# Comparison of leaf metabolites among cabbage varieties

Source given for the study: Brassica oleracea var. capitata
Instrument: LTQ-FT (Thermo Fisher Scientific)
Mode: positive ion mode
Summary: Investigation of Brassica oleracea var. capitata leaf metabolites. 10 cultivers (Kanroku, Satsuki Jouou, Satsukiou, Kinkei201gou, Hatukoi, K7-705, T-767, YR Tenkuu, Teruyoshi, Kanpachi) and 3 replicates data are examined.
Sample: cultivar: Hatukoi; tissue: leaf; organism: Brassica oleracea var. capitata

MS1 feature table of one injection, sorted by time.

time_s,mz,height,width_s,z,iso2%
1943,235.180,3.9e5,29,1,-
1957,235.180,4.2e5,10,1,-
1966,380.032,1.7e5,19,-,-
1980,235.180,4.2e5,23,-,-
1993,236.184,8.4e4,12,-,-
2003,235.180,4.2e5,25,-,-
2012,235.180,4.2e5,10,-,-
2018,236.184,9.5e4,44,-,-
2027,469.353,6.9e4,40,-,-
2029,316.284,1.5e5,9,-,-
2041,235.180,4.1e5,13,1,-
2041,379.038,8.6e4,270,1,43
2050,380.032,1.7e5,86,-,-
2056,378.035,5.9e5,590,-,-
2056,236.184,9.7e4,34,-,-
2058,609.280,6.9e5,1942,-,-
2073,469.353,8.0e4,30,-,-
2075,235.180,4.3e5,54,1,-
2100,235.180,4.2e5,14,1,-
2104,726.359,1.6e5,204,1,-
2104,318.300,1.1e5,8,-,-
2118,378.035,5.5e5,18,-,-
2122,380.032,1.7e5,68,1,-
2133,235.180,4.5e5,39,-,-
2145,380.032,1.8e5,42,1,15
2153,235.183,7.5e4,10,-,-
2155,677.374,9.7e4,12,1,-
2155,694.401,8.8e4,10,1,-
2167,469.353,7.3e4,64,-,-
2169,235.180,4.4e5,22,1,-
2172,377.041,1.1e5,974,-,-
2173,540.946,8.3e4,144,-,-
2179,266.232,1.0e5,8,1,-
2182,380.032,1.7e5,18,-,-
2185,235.180,4.5e5,24,1,-
2185,266.232,1.9e5,20,1,-
2185,404.206,1.7e5,8,-,-
2187,387.180,1.2e5,9,1,-
2187,236.184,1.0e5,66,-,-
2187,504.259,8.4e4,13,1,-
